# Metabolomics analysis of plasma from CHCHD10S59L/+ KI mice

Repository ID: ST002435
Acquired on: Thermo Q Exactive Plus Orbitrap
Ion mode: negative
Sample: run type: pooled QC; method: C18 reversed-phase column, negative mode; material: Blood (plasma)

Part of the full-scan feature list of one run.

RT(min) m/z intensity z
10.63 407.218 3.6e5 1
10.63 164.071 2.6e5 -
10.64 164.927 5.3e5 -
10.64 119.034 5.1e5 -
10.64 118.926 3.7e5 -
10.64 100.932 2.0e5 -
10.64 173.926 3.9e5 -
10.64 388.234 2.8e5 -
10.64 199.134 2.8e5 -
10.64 313.166 1.8e5 -
10.65 299.150 3.5e5 1
10.65 200.129 7.5e5 1
10.66 613.320 2.0e5 -
10.66 537.221 3.9e5 1
10.67 341.245 2.2e5 -
10.67 118.926 3.6e5 -
10.67 259.155 2.6e5 -
10.68 342.229 2.0e5 -
10.68 377.120 1.9e5 -
10.68 309.133 6.6e5 1
10.69 346.235 2.7e5 1
10.69 144.074 2.2e5 -
10.70 538.351 2.0e5 1
10.70 146.987 1.8e5 -
10.71 305.062 3.1e5 -
10.71 316.213 1.9e5 -
10.71 276.091 1.9e5 -
10.71 225.074 5.8e5 1
10.71 141.091 1.7e5 -
10.71 299.045 1.6e5 -
10.72 241.145 6.6e5 -
10.72 190.928 5.2e5 -
10.72 113.096 1.7e5 -
10.72 235.074 1.6e5 -
10.73 348.955 4.5e5 -
10.73 118.926 3.9e5 -
10.73 238.078 2.1e5 -
10.73 185.118 1.7e5 -
10.73 221.118 1.7e5 -
10.73 211.058 6.1e5 -
10.73 280.967 4.9e5 -
10.73 241.106 4.6e5 1
10.75 253.145 5.0e5 -
10.75 285.171 3.7e5 -
10.75 367.213 3.7e5 -
10.75 370.223 1.8e5 -
10.76 209.118 2.3e5 -
10.76 207.102 1.8e5 -
10.77 337.037 2.8e5 -
10.77 475.230 2.0e5 -
10.77 197.118 7.9e5 -
10.77 373.086 7.3e5 1
10.77 441.074 3.0e5 1
10.77 435.057 2.7e5 -
10.77 393.229 2.2e5 1
10.77 308.224 1.7e5 -
10.77 610.301 1.7e5 -
10.78 310.203 7.2e5 1
10.78 367.069 4.7e5 1
10.78 295.070 2.0e5 -
10.78 453.248 1.9e5 -
10.78 299.082 7.1e5 -
10.78 271.156 3.7e5 -
10.78 267.144 2.0e5 -
10.79 322.048 8.2e5 1
10.79 145.050 6.7e5 -
10.79 311.177 3.3e5 1
10.79 326.234 2.3e5 1
10.79 362.173 2.2e5 -
10.80 221.082 2.9e5 -
10.81 218.982 1.5e5 -
10.82 287.151 7.6e5 -
10.82 371.256 5.3e5 1
10.82 343.159 2.2e5 1
10.82 377.071 2.0e5 -
10.82 389.032 5.4e5 -
10.82 245.140 2.7e5 -
10.83 313.166 4.8e5 1
10.83 309.133 2.0e5 -
10.83 188.951 3.7e5 -
10.83 118.926 3.3e5 -
10.83 256.939 2.4e5 -
10.84 214.087 3.5e5 1
10.84 323.040 2.3e5 1
10.84 117.918 6.2e5 -
10.84 256.192 5.1e5 1
10.84 190.948 3.0e5 -
10.85 417.214 2.2e5 1
10.86 361.203 2.8e5 1
10.86 385.224 1.8e5 -
10.86 231.160 1.6e5 -
10.87 285.182 3.5e5 -
10.87 146.960 5.2e5 -
10.87 267.122 2.3e5 1
10.88 180.102 4.3e5 1
10.88 117.918 6.8e5 -
10.88 333.136 3.3e5 -
10.89 118.926 3.6e5 -
10.89 331.177 1.7e5 -
10.90 259.155 2.2e5 -
10.91 201.149 8.7e5 1
10.91 303.182 1.6e5 -
10.91 193.087 4.1e5 -
10.92 249.111 5.7e5 1
10.92 183.138 3.4e5 -
10.92 373.227 1.7e5 -
10.92 317.099 1.6e5 -
10.93 255.124 4.1e5 -
10.93 469.202 3.5e5 1
10.94 540.366 3.5e5 1
10.94 243.124 2.3e5 -
10.94 447.098 2.5e5 -
10.94 241.108 2.5e5 -
10.94 395.075 1.6e5 -
10.94 213.113 7.5e5 1
10.94 379.110 6.3e5 -
10.94 349.003 3.7e5 -
10.94 319.153 3.2e5 1
10.94 243.135 3.0e5 -
10.94 333.105 2.8e5 -
10.94 509.260 2.2e5 -
10.94 626.312 2.0e5 -
10.94 373.094 1.9e5 -
10.95 121.064 6.5e5 -
10.95 119.034 4.3e5 -
10.95 195.102 2.8e5 -
10.95 539.281 1.9e5 1
10.95 177.973 1.9e5 -
10.95 343.061 5.3e5 1
10.95 228.160 5.0e5 -
10.95 266.152 4.9e5 -
10.95 498.356 3.8e5 -
10.95 177.091 3.5e5 -
10.95 225.150 3.3e5 -
10.95 508.301 2.2e5 1
10.95 466.189 2.0e5 -
10.95 368.123 1.6e5 -
10.96 300.135 4.4e5 1
10.96 507.342 3.6e5 1
10.96 440.122 3.5e5 1
10.96 326.129 3.5e5 -
10.96 342.102 6.8e5 1
10.96 446.139 6.7e5 1
10.96 278.153 2.9e5 -
10.96 226.145 2.6e5 -
10.96 575.329 1.8e5 -
10.97 372.135 6.6e5 -
10.97 264.158 7.9e5 1
10.97 371.105 2.6e5 -
10.97 270.014 1.7e5 -
10.98 146.960 4.6e5 -
10.98 309.133 2.6e5 -
10.98 514.127 2.3e5 -
10.98 250.076 2.2e5 -
10.98 287.151 9.7e5 1
10.98 369.229 8.9e5 1
10.98 121.065 6.9e5 1
10.98 508.110 2.0e5 -
10.98 437.217 1.9e5 -
10.98 79.956 1.7e5 -
10.98 204.021 2.0e5 -
10.98 594.306 1.7e5 -
10.99 114.933 6.3e5 -
10.99 330.981 2.4e5 -
10.99 404.986 2.2e5 -
11.00 207.102 1.8e5 -
11.01 336.998 4.8e5 -
11.01 203.027 2.9e5 -
11.01 373.187 1.6e5 -
11.02 146.960 4.9e5 -
11.02 257.176 2.5e5 -
11.02 191.107 2.1e5 -
11.03 321.133 2.6e5 -
11.03 209.154 5.0e5 1
11.03 634.301 1.7e5 1
11.04 118.926 3.3e5 -
11.04 349.202 2.4e5 -
11.04 290.198 1.9e5 -
11.04 505.086 1.7e5 -
11.04 391.136 1.7e5 -
11.05 323.148 6.6e5 1
11.06 272.187 6.6e5 1
11.06 304.213 6.0e5 1
11.06 146.960 5.1e5 -
11.06 395.256 4.9e5 1
11.06 345.229 3.4e5 1
11.06 262.145 2.5e5 1
11.06 392.206 3.9e5 1
11.06 117.918 7.1e5 -
11.06 628.348 2.0e5 -
11.06 209.118 1.9e5 -
11.07 323.187 3.0e5 1
11.07 84.989 2.8e5 -
11.07 353.234 1.6e5 -
11.08 145.050 6.5e5 -
11.08 146.960 5.6e5 -
11.08 117.918 6.6e5 -
11.08 299.187 2.1e5 -
11.08 269.140 1.6e5 -
11.08 481.208 1.6e5 -
11.09 210.150 2.7e5 -
11.09 612.316 3.2e5 1
11.09 261.026 2.7e5 -
11.10 431.229 5.9e5 -
11.10 399.203 5.2e5 1
11.10 367.224 5.2e5 1
11.11 132.867 2.8e5 -
11.11 255.160 2.5e5 -
11.11 432.233 1.6e5 -
11.12 118.926 3.3e5 -
11.12 117.918 7.1e5 -
11.12 343.213 2.3e5 1
11.13 398.225 3.0e5 -
11.13 309.171 2.9e5 1
11.13 495.218 2.3e5 1
11.13 285.171 2.3e5 1
11.14 409.271 9.5e5 1
11.14 173.118 7.8e5 -
11.14 225.113 4.8e5 -
11.14 327.182 3.6e5 1
11.14 367.261 2.3e5 -
11.15 191.107 3.4e5 1
11.15 118.926 3.0e5 -
11.15 387.102 2.8e5 1
11.16 381.085 1.7e5 -
11.16 319.114 7.6e5 1
11.16 313.098 2.6e5 -
11.17 214.145 7.5e5 1
11.17 483.218 4.5e5 -
11.17 357.204 2.5e5 -
11.17 465.259 1.6e5 -
11.17 411.076 1.6e5 -
11.17 391.136 1.6e5 -
11.17 323.148 6.6e5 1
11.17 118.926 3.2e5 -
11.17 287.187 2.8e5 -
11.18 465.209 4.9e5 1
11.18 395.206 4.7e5 1
11.18 554.382 3.8e5 1
11.18 640.328 2.4e5 1
11.18 171.102 2.3e5 -
11.18 533.197 1.7e5 -
11.18 512.371 1.9e5 -
11.18 608.302 1.8e5 1
11.19 522.356 7.6e5 -
11.19 199.043 5.3e5 1
11.19 309.208 3.4e5 1
11.19 280.062 2.6e5 -
11.19 270.208 2.5e5 -
11.19 239.129 1.9e5 -
11.20 114.933 6.2e5 -
11.20 523.359 2.8e5 -
11.21 117.918 7.3e5 -
11.21 146.960 5.4e5 -
11.21 258.171 2.4e5 -
11.21 253.145 3.2e5 1
11.22 331.192 4.1e5 1
11.22 255.122 3.8e5 -
11.22 118.926 3.6e5 -
11.22 342.229 2.4e5 -
11.23 484.220 1.6e5 -
11.23 387.243 2.2e5 1
11.23 257.176 2.0e5 -
11.24 146.938 3.4e5 -
11.24 329.177 2.2e5 1
11.24 325.203 4.5e5 1
11.24 660.169 1.7e5 1
11.24 317.197 1.7e5 -
11.24 287.151 1.6e5 -
11.25 488.239 4.4e5 1
11.25 410.222 3.1e5 1
11.25 213.149 6.8e5 1
11.25 259.192 5.8e5 1
11.25 372.240 4.5e5 1
11.25 333.169 3.1e5 -
11.25 241.145 2.1e5 -
11.26 399.203 4.4e5 -
11.26 353.198 4.3e5 1
11.27 388.271 2.7e5 -
11.27 393.240 2.4e5 1
11.28 117.918 7.6e5 -
11.28 354.229 5.3e5 1
11.28 185.118 3.7e5 -
11.28 211.134 5.5e5 -
11.28 115.932 1.6e5 -
11.29 283.153 7.5e5 1
11.29 351.141 3.1e5 -
11.29 289.203 3.4e5 1
11.29 237.150 2.6e5 -
11.29 363.219 2.1e5 -
11.29 326.904 1.6e5 -
11.30 256.192 9.7e5 1
11.30 199.134 2.6e5 -
11.31 227.129 6.3e5 -
11.31 270.172 1.9e5 -
11.32 545.280 2.4e5 1
11.32 307.117 9.1e5 1
11.32 117.918 7.0e5 -
11.32 358.261 6.2e5 1
11.32 375.104 2.9e5 -
11.32 154.063 1.9e5 -
11.33 409.271 3.0e5 1
11.33 228.160 3.9e5 1
11.34 283.192 2.0e5 -
11.35 374.255 4.7e5 -
11.35 338.234 1.8e5 -
11.35 405.151 8.3e5 1
11.35 117.918 7.4e5 -
11.35 473.139 2.6e5 -
11.35 467.122 2.0e5 -
11.35 307.203 1.7e5 -
11.36 242.140 3.4e5 -
11.36 399.134 2.3e5 -
11.36 313.203 1.6e5 -
11.36 314.198 1.6e5 -
11.37 118.926 3.3e5 -
11.37 376.099 2.7e5 -
11.37 587.360 5.2e5 1
11.37 491.122 4.2e5 -
11.37 609.342 3.9e5 1
11.37 329.152 3.3e5 1
11.37 351.135 3.2e5 -
11.37 565.126 2.9e5 -
11.37 559.109 2.5e5 -
11.37 438.099 1.5e5 -
11.38 497.139 8.1e5 1
11.38 309.171 6.9e5 1
11.38 423.135 6.3e5 1
11.38 393.102 5.4e5 1
11.38 633.114 1.7e5 -
11.38 377.159 1.6e5 -
11.38 341.197 3.4e5 -
11.38 627.097 1.7e5 -
11.38 433.094 1.7e5 -
11.38 117.918 7.5e5 -
11.38 399.203 5.3e5 1
11.38 316.156 2.6e5 1
11.38 327.180 1.7e5 -
11.38 235.134 1.7e5 -
11.39 259.192 1.0e6 1
11.39 351.218 4.7e5 -
11.40 359.208 2.4e5 -
11.40 323.223 4.3e5 -
11.42 344.245 6.7e5 1
11.42 411.287 5.3e5 -
11.42 287.223 1.9e5 -
11.42 239.165 1.8e5 -
11.42 271.192 1.7e5 -
11.42 285.165 1.6e5 -
11.43 340.213 2.4e5 1
11.43 732.297 1.5e5 1
11.43 211.134 7.1e5 1
11.43 664.310 4.3e5 1
11.43 357.248 3.4e5 -
11.43 292.154 2.5e5 -
11.43 279.122 1.6e5 -
11.44 118.926 3.2e5 -
11.44 299.187 9.7e5 1
11.45 662.294 4.3e5 -
11.45 530.280 3.4e5 1
11.45 730.281 1.8e5 1
11.45 146.960 5.2e5 -
11.46 117.918 7.7e5 -
11.46 103.919 2.6e5 -
11.46 230.986 2.2e5 -
11.47 267.161 5.9e5 -
11.47 342.229 2.3e5 1
11.47 331.213 2.0e5 -
11.47 256.903 2.9e5 -
11.47 254.906 2.8e5 -
11.47 354.228 1.7e5 -
11.48 333.130 1.0e6 1
11.48 117.918 7.9e5 -
11.48 327.113 3.2e5 -
11.48 118.926 3.2e5 -
11.48 469.105 2.0e5 -
11.49 114.933 5.9e5 -
11.49 225.149 2.0e5 -
11.49 411.287 4.9e5 -
11.49 401.117 4.2e5 1
11.49 347.185 3.6e5 1
11.50 395.100 2.2e5 -
11.50 284.223 2.7e5 1
11.51 329.198 1.1e6 1
11.51 270.172 2.2e5 -
11.51 351.179 2.8e5 1
11.51 393.229 2.0e5 -
11.52 353.234 7.1e5 1
11.53 514.285 3.8e5 -
11.53 184.915 3.3e5 -
11.53 277.142 1.9e5 -
11.53 255.160 6.2e5 1
11.53 146.960 5.8e5 -
11.53 118.926 3.2e5 -
11.54 405.265 5.0e5 1
11.54 473.253 1.8e5 1
11.54 242.082 1.6e5 -
11.55 377.234 1.6e5 -
11.56 399.203 9.0e5 1
11.56 431.229 1.6e5 1
